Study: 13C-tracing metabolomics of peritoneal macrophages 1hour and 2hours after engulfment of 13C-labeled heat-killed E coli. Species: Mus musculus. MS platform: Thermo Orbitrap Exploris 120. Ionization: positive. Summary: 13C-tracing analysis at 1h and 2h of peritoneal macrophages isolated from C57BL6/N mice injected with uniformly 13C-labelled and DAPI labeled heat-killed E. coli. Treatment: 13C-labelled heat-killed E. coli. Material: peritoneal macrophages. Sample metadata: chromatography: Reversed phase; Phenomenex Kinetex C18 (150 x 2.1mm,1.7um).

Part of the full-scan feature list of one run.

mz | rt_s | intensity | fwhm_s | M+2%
375.018 | 38 | 3.1e5 | 2 | -
369.007 | 38 | 2.9e5 | 1 | -
500.985 | 38 | 2.8e5 | 2 | -
191.103 | 38 | 2.4e5 | 2 | -
576.980 | 38 | 2.4e5 | 2 | -
598.962 | 38 | 2.2e5 | 2 | -
381.026 | 38 | 2.2e5 | 2 | -
406.132 | 38 | 1.6e5 | 1 | -
494.977 | 38 | 1.5e5 | 3 | -
432.976 | 38 | 1.4e5 | 1 | -
582.061 | 38 | 1.3e5 | 5 | -
484.059 | 38 | 1.3e5 | 2 | -
620.944 | 38 | 1.2e5 | 1 | -
506.041 | 38 | 1.1e5 | 1 | -
558.943 | 38 | 1.1e5 | 1 | -
217.082 | 38 | 1.0e5 | 3 | -
509.932 | 38 | 1.0e5 | 4 | -
616.902 | 38 | 9.2e4 | 1 | -
440.981 | 38 | 8.9e4 | 1 | -
213.084 | 38 | 8.4e4 | 3 | -
496.943 | 38 | 8.4e4 | 1 | -
516.959 | 38 | 8.3e4 | 1 | -
678.902 | 38 | 7.7e4 | 1 | -
718.920 | 38 | 7.3e4 | 1 | -
454.958 | 38 | 7.1e4 | 1 | -
696.939 | 38 | 6.8e4 | 1 | -
277.103 | 38 | 6.4e4 | 1 | -
422.106 | 38 | 6.3e4 | 1 | -
405.947 | 38 | 6.2e4 | 2 | -
466.984 | 38 | 6.1e4 | 1 | -
604.043 | 38 | 5.4e4 | 1 | -
498.940 | 38 | 5.4e4 | 1 | -
570.972 | 38 | 5.2e4 | 1 | -
479.003 | 38 | 7.7e5 | 2 | -
435.039 | 38 | 7.2e5 | 4 | -
392.034 | 38 | 4.5e5 | 1 | -
325.043 | 38 | 4.3e5 | 1 | -
389.973 | 38 | 4.0e5 | 2 | -
554.998 | 38 | 3.0e5 | 2 | -
246.181 | 38 | 2.6e5 | 2 | -
472.995 | 38 | 2.5e5 | 2 | -
315.068 | 38 | 1.6e5 | 4 | -
673.117 | 38 | 1.3e5 | 1 | -
536.961 | 38 | 1.2e5 | 1 | -
771.093 | 38 | 1.2e5 | 2 | -
582.036 | 38 | 9.5e4 | 3 | -
674.957 | 38 | 8.5e4 | 4 | -
560.054 | 38 | 8.4e4 | 1 | -
260.197 | 39 | 1.1e6 | 2 | -
258.110 | 39 | 8.7e5 | 1 | -
629.153 | 39 | 3.7e5 | 5 | -
302.219 | 39 | 3.4e5 | 1 | -
135.084 | 39 | 3.1e5 | 1 | -
232.129 | 39 | 2.7e5 | 1 | -
282.179 | 39 | 2.7e5 | 2 | -
131.104 | 39 | 2.0e5 | 1 | -
87.081 | 39 | 2.0e5 | 3 | -
651.135 | 39 | 1.8e5 | 2 | -
130.086 | 39 | 1.7e5 | 3 | -
462.077 | 39 | 1.6e5 | 2 | -
101.096 | 39 | 1.1e5 | 3 | -
230.964 | 39 | 1.0e5 | 4 | -
223.064 | 39 | 1.0e5 | 3 | -
80.049 | 39 | 8.9e4 | 2 | -
74.096 | 39 | 8.2e4 | 1 | -
660.083 | 39 | 7.8e4 | 1 | -
112.051 | 39 | 7.7e4 | 1 | -
83.086 | 39 | 7.3e4 | 4 | -
749.112 | 39 | 6.3e4 | 1 | -
329.160 | 39 | 5.0e4 | 2 | -
187.108 | 39 | 9.0e5 | 1 | -
349.054 | 39 | 8.6e5 | 1 | -
274.187 | 39 | 5.8e5 | 1 | -
386.047 | 39 | 5.7e5 | 1 | -
371.036 | 39 | 4.7e5 | 1 | -
263.016 | 39 | 3.6e5 | 1 | -
104.071 | 39 | 2.2e5 | 2 | -
304.161 | 39 | 1.9e5 | 1 | -
227.100 | 39 | 1.8e5 | 2 | -
73.275 | 39 | 1.5e5 | 2 | -
144.605 | 39 | 1.0e6 | 1 | -
205.118 | 39 | 9.0e5 | 1 | -
271.153 | 39 | 2.3e5 | 1 | -
179.048 | 39 | 1.5e5 | 1 | -
102.128 | 39 | 1.1e6 | 1 | -
294.181 | 39 | 1.0e6 | 1 | -
269.161 | 39 | 8.8e5 | 2 | -
322.187 | 39 | 8.7e5 | 1 | -
260.160 | 39 | 8.5e5 | 1 | -
269.088 | 39 | 8.5e5 | 1 | -
159.028 | 39 | 8.2e5 | 1 | -
233.150 | 39 | 8.0e5 | 1 | -
660.916 | 39 | 7.6e5 | 1 | -
660.629 | 39 | 7.5e5 | 1 | -
771.067 | 39 | 7.3e5 | 1 | -
310.087 | 39 | 7.1e5 | 1 | -
770.567 | 39 | 7.0e5 | 1 | -
384.772 | 39 | 6.5e5 | 1 | -
215.016 | 39 | 6.3e5 | 1 | -
247.129 | 39 | 6.0e5 | 1 | -
